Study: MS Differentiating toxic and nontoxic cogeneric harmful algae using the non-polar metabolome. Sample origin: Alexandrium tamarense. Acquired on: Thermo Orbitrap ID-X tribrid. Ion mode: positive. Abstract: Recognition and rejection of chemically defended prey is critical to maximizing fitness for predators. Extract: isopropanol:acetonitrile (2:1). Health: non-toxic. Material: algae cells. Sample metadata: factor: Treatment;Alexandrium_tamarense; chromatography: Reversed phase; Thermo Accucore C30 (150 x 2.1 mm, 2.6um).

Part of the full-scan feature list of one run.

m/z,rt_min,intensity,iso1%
1038.715,0.94,3.1e5,44
862.610,0.95,2.8e6,49
906.636,0.95,1.9e6,54
950.662,0.95,1.2e6,65
506.361,0.95,1.0e6,49
462.335,0.95,8.4e5,50
451.165,0.95,6.5e5,17
994.688,0.95,6.3e5,48
324.217,0.95,4.5e5,18
398.200,0.95,4.0e5,20
910.428,0.95,3.6e5,46
1527.065,0.95,3.2e5,96
548.307,0.96,3.1e6,31
730.531,0.96,2.9e6,37
686.505,0.96,1.8e6,38
642.479,0.96,1.0e6,31
531.280,0.96,5.2e5,28
598.453,0.96,4.7e5,35
618.385,0.96,3.5e5,47
554.426,0.96,3.1e5,31
553.262,0.97,1.3e6,23
619.479,0.97,5.9e5,39
263.164,0.97,5.8e5,-
442.337,0.97,5.1e5,25
440.322,0.97,4.7e5,60
233.132,0.97,3.3e5,-
273.123,0.97,3.6e5,-
734.360,0.98,9.6e5,49
706.328,0.98,7.5e5,38
328.212,0.98,5.2e5,-
283.154,0.98,4.8e5,-
528.353,0.98,4.4e5,35
649.467,0.98,4.4e5,46
228.196,0.98,3.5e5,-
223.133,0.98,3.4e5,-
711.284,0.99,4.2e5,35
524.322,1.00,7.4e5,36
712.369,1.00,3.2e5,37
343.188,1.01,1.3e6,18
453.278,1.01,1.0e6,21
552.353,1.01,8.2e5,37
509.341,1.01,3.1e5,27
199.180,1.02,8.1e5,11
408.220,1.02,7.4e5,19
500.379,1.02,5.3e5,25
495.325,1.02,4.4e5,28
724.406,1.03,3.6e5,38
878.402,1.03,3.5e5,37
578.369,1.04,1.5e6,39
576.353,1.04,1.2e6,34
177.055,1.05,3.1e5,-
594.364,1.07,6.9e5,38
446.311,1.08,1.5e6,26
271.144,1.08,4.7e5,19
488.358,1.08,3.8e5,32
351.217,1.08,3.2e5,25
269.295,1.09,1.4e6,16
346.222,1.09,5.0e5,12
710.426,1.10,7.7e5,44
682.395,1.10,7.2e5,43
558.421,1.10,5.0e5,36
708.411,1.10,4.1e5,47
343.296,1.10,4.0e5,24
458.342,1.11,5.9e5,40
558.385,1.11,4.2e5,25
514.359,1.11,4.1e5,28
332.316,1.11,3.1e5,-
470.332,1.12,3.9e5,22
426.306,1.13,3.1e5,-
516.332,1.14,1.9e6,34
702.494,1.14,1.2e6,45
442.259,1.14,8.1e5,33
500.301,1.14,7.5e5,31
1069.716,1.14,5.2e5,63
576.329,1.14,4.8e5,24
281.138,1.14,4.1e5,-
1086.743,1.14,3.1e5,60
503.312,1.15,2.0e6,32
437.193,1.15,1.5e6,24
459.249,1.15,1.2e6,-
488.301,1.15,9.0e5,33
486.266,1.15,8.8e5,28
397.201,1.15,8.4e5,30
504.276,1.15,4.0e5,28
474.285,1.15,3.3e5,38
473.265,1.15,3.1e5,24
354.984,1.17,1.1e6,12
244.264,1.17,7.4e5,20
623.112,1.17,3.6e5,31
536.007,1.17,3.1e5,-
271.144,1.18,7.0e5,19
662.463,1.18,6.5e5,40
520.377,1.18,3.9e5,50
387.193,1.19,2.1e6,19
488.314,1.19,7.0e5,31
542.390,1.19,4.1e5,56
498.364,1.19,3.4e5,53
404.220,1.19,3.1e5,-
474.298,1.20,1.0e6,23
332.316,1.20,6.4e5,16
346.310,1.20,6.0e5,26
934.668,1.20,5.8e5,43
616.463,1.20,4.1e5,32
978.694,1.20,3.2e5,66
846.615,1.21,7.9e5,48
802.589,1.21,7.2e5,51
890.641,1.21,7.0e5,55
758.563,1.21,6.5e5,46
360.181,1.21,4.9e5,16
230.248,1.21,4.7e5,17
714.537,1.21,4.5e5,52
718.401,1.22,3.6e5,41
345.174,1.22,3.4e5,23
958.552,1.23,1.2e6,61
695.325,1.23,8.1e5,36
337.237,1.23,8.0e5,24
414.321,1.23,7.0e5,26
295.190,1.23,5.3e5,22
217.159,1.23,4.7e5,20
327.217,1.23,3.6e5,24
508.327,1.24,2.3e6,30
277.180,1.24,7.9e5,15
428.337,1.24,3.8e5,25
724.442,1.25,9.9e5,54
244.264,1.25,7.7e5,-
696.411,1.25,5.4e5,43
346.256,1.25,3.7e5,18
432.238,1.25,3.3e5,-
271.144,1.26,6.2e5,-
851.398,1.26,3.3e5,46
316.285,1.27,3.3e5,18
361.342,1.28,5.1e5,21
358.259,1.30,1.0e6,22
400.306,1.30,3.4e5,29
309.206,1.31,5.1e5,18
349.199,1.31,3.6e5,22
720.417,1.32,1.3e6,35
1069.716,1.32,8.2e5,54
684.490,1.32,4.5e5,37
675.359,1.32,4.0e5,51
674.505,1.32,3.7e5,33
492.353,1.33,1.4e6,31
596.437,1.33,1.3e6,31
640.463,1.33,6.7e5,38
351.253,1.33,5.5e5,29
513.306,1.33,3.3e5,30
360.311,1.33,3.2e5,22
508.384,1.33,2.6e6,25
552.411,1.33,2.0e6,31
464.358,1.33,2.0e6,29
304.300,1.33,1.4e6,25
420.332,1.33,1.1e6,22
905.505,1.33,6.3e5,50
536.416,1.33,5.2e5,33
958.552,1.34,2.0e6,55
448.327,1.34,7.1e5,29
448.363,1.34,6.9e5,21
887.494,1.34,6.3e5,55
492.389,1.34,6.2e5,25
404.337,1.34,3.8e5,26
458.342,1.35,8.5e5,36
923.515,1.35,3.2e5,-
474.343,1.36,7.2e5,29
877.468,1.37,5.5e5,44
576.353,1.37,4.2e5,36
522.343,1.37,3.1e5,39
372.136,1.39,3.3e5,21
806.438,1.40,6.4e5,42
546.294,1.40,4.1e5,25
297.326,1.41,9.1e5,19
493.280,1.43,9.7e5,29
536.358,1.43,6.8e5,33
458.288,1.43,6.8e5,19
500.335,1.43,4.6e5,30
331.227,1.43,4.2e5,28
1043.555,1.44,1.4e6,57
257.190,1.44,9.9e5,24
511.290,1.44,9.8e5,27
512.358,1.44,7.2e5,29
239.179,1.44,3.4e5,27
1038.600,1.44,3.4e5,73
439.246,1.45,4.6e5,25
399.253,1.45,4.0e5,39
732.547,1.45,3.8e5,39
692.416,1.45,2.3e6,47
629.347,1.45,5.6e5,43
665.388,1.45,3.5e5,23
637.229,1.46,4.9e5,39
542.390,1.47,4.7e5,30
586.416,1.47,3.1e5,34
498.364,1.48,3.9e5,29
497.312,1.49,5.1e5,13
718.401,1.50,1.3e6,41
332.331,1.51,5.5e5,-
480.416,1.51,4.4e5,27
293.211,1.52,5.7e5,21
398.326,1.52,5.2e5,29
275.201,1.52,4.8e5,18
335.258,1.52,3.8e5,18
398.290,1.52,3.1e5,-
365.136,1.53,3.7e5,-
388.212,1.54,2.6e6,24
752.473,1.54,6.0e5,49
163.075,1.54,5.3e5,-
343.154,1.54,4.1e5,27
333.242,1.54,3.3e5,-
558.364,1.55,2.7e6,36
513.306,1.55,9.1e5,26
1047.586,1.55,5.7e5,68
259.206,1.55,5.1e5,28
303.195,1.55,4.3e5,21
677.379,1.55,3.6e5,28
267.172,1.56,1.3e6,9
348.253,1.56,5.4e5,17
589.313,1.56,5.2e5,31
354.277,1.57,4.3e5,16
426.321,1.57,3.7e5,26
272.295,1.57,3.6e5,-
906.470,1.57,3.3e5,62
907.698,1.57,2.9e6,55
365.269,1.57,1.7e6,29
484.324,1.57,1.6e6,26
305.211,1.57,1.4e6,16
323.222,1.57,1.1e6,15
456.369,1.57,7.1e5,30
377.230,1.57,6.7e5,18
355.248,1.57,6.5e5,26
646.326,1.57,4.9e5,37
790.589,1.57,3.9e5,57
374.342,1.57,3.5e5,27
929.680,1.58,2.2e6,56
665.437,1.58,7.5e5,40
384.274,1.58,6.3e5,23
332.331,1.60,1.3e6,25
412.306,1.61,5.7e5,20
317.324,1.61,5.4e5,-
606.381,1.62,3.6e5,52
972.647,1.63,8.9e5,63
1123.740,1.63,8.2e5,74
495.340,1.63,5.4e5,60
517.353,1.63,4.3e5,63
1145.722,1.63,4.3e5,70
652.343,1.63,3.6e5,38
1016.673,1.63,3.4e5,82
600.432,1.63,3.1e5,-
277.180,1.64,2.7e6,17
928.621,1.64,1.7e6,45
358.259,1.64,1.7e6,18
473.327,1.64,7.6e5,42
546.364,1.64,6.7e5,31
249.185,1.64,5.2e5,-
414.321,1.64,3.5e5,-
884.594,1.65,3.0e6,51
363.214,1.65,1.4e6,18
708.411,1.65,8.6e5,56
451.314,1.65,6.5e5,53
385.270,1.65,5.5e5,-
299.162,1.65,5.4e5,-
295.190,1.65,4.6e5,-
681.383,1.65,3.2e5,-
472.340,1.66,7.7e5,20
406.280,1.66,6.3e5,32
443.288,1.66,4.2e5,-
824.573,1.66,3.0e5,-
421.233,1.67,1.4e6,19
512.379,1.67,3.5e5,-
279.159,1.68,3.0e6,18
205.086,1.68,1.1e6,-
301.141,1.68,8.9e5,-
736.521,1.68,4.9e5,-
354.984,1.68,4.2e5,-
780.547,1.68,4.1e5,-
748.542,1.68,3.7e5,-
324.217,1.68,3.4e5,-
848.631,1.68,3.2e5,-
704.516,1.68,6.5e5,-
692.494,1.68,4.3e5,-
648.468,1.68,3.3e5,-
660.489,1.69,1.0e6,-
669.419,1.69,7.9e5,-
744.417,1.69,3.1e5,-
616.463,1.70,1.5e6,24
625.392,1.70,7.9e5,-
1143.215,1.70,3.5e5,-
581.366,1.71,1.1e6,-
1685.107,1.71,9.2e5,116
1707.089,1.71,6.3e5,141
533.366,1.71,4.8e5,-
556.349,1.72,3.0e6,36
572.437,1.72,2.8e6,34
1146.224,1.72,1.3e6,-
537.340,1.72,8.8e5,-
493.314,1.72,8.0e5,-
566.185,1.72,7.2e5,-
558.602,1.72,7.2e5,-
560.359,1.72,5.2e5,-
646.326,1.72,4.7e5,-
1449.932,1.72,4.2e5,-
468.306,1.72,3.7e5,-
606.381,1.72,3.7e5,-
173.449,1.73,1.0e6,-
489.340,1.73,1.0e6,-
467.302,1.73,4.4e5,-
508.447,1.73,3.6e5,-
400.306,1.74,6.0e5,-
630.349,1.74,4.0e5,-
1851.013,1.74,3.8e5,-
444.332,1.75,1.9e6,25
445.314,1.75,1.0e6,-
173.448,1.75,8.3e5,-
472.363,1.75,6.2e5,-
409.274,1.75,4.9e5,-
646.395,1.75,4.8e5,-
910.547,1.75,4.7e5,-
532.348,1.75,3.4e5,-
516.389,1.75,3.1e5,-
401.287,1.76,2.2e6,21
468.389,1.76,1.9e6,26
520.384,1.76,1.4e6,41
596.343,1.76,1.2e6,49
579.408,1.76,1.1e6,30
713.282,1.76,7.1e5,46
466.410,1.76,6.2e5,-
428.337,1.76,3.8e5,-
308.280,1.77,2.5e6,15
422.384,1.77,1.1e6,30
752.473,1.77,4.4e5,46
598.395,1.77,3.8e5,-
436.400,1.77,3.3e5,-
357.261,1.78,1.1e6,-
313.235,1.78,4.9e5,-
620.416,1.78,4.7e5,-
355.284,1.78,3.9e5,-
378.358,1.78,3.8e5,-
349.237,1.78,3.1e5,-
664.384,1.79,2.2e6,43
384.311,1.79,3.8e5,-
636.399,1.79,3.8e5,-
680.425,1.79,3.8e5,35
708.411,1.80,1.4e6,47
476.358,1.80,1.1e6,24
548.358,1.80,5.4e5,34
487.288,1.80,4.3e5,-
680.379,1.80,9.2e5,44
482.332,1.80,8.5e5,27
641.420,1.80,6.2e5,52
734.463,1.80,4.6e5,48
303.253,1.80,4.4e5,-
414.183,1.80,4.1e5,23
369.125,1.80,3.1e5,-
514.374,1.81,4.3e5,-
674.442,1.81,3.4e5,51
612.411,1.82,1.3e6,37
746.526,1.82,4.5e5,36
524.361,1.82,3.7e5,63
702.500,1.84,8.9e5,30
326.378,1.84,6.3e5,25
986.662,1.84,5.3e5,49
502.348,1.84,5.2e5,47
480.335,1.84,3.6e5,68
490.337,1.85,1.9e6,25
658.474,1.85,1.3e6,38
898.610,1.85,9.5e5,53
669.340,1.85,8.3e5,41
504.353,1.85,7.8e5,34
942.636,1.85,7.6e5,49
679.276,1.85,7.0e5,42
425.215,1.86,3.0e6,19
614.447,1.86,2.2e6,32
284.331,1.86,1.5e6,17
854.584,1.86,1.4e6,49
343.332,1.86,9.4e5,22
395.277,1.86,9.2e5,21
329.159,1.86,9.2e5,18
280.264,1.86,5.6e5,28
320.256,1.86,4.0e5,-
361.222,1.86,3.9e5,23
574.326,1.86,3.1e5,34
810.557,1.87,1.9e6,43
351.253,1.87,5.9e5,18
298.274,1.87,5.5e5,-
372.347,1.87,4.1e5,-
373.235,1.87,3.6e5,-
731.467,1.87,3.3e5,53
526.395,1.88,2.8e6,29
578.405,1.88,5.2e5,39
683.423,1.88,4.7e5,37
722.505,1.89,2.8e6,35
766.531,1.89,2.2e6,37
482.369,1.89,1.6e6,-
307.227,1.89,1.4e6,17
828.474,1.89,3.9e5,34
510.400,1.89,3.6e5,31
512.356,1.90,8.6e5,25
352.285,1.90,7.9e5,25
418.353,1.90,7.5e5,24
508.447,1.90,5.1e5,43
630.479,1.90,3.4e5,40
678.479,1.91,2.8e6,42
712.442,1.91,1.5e6,48
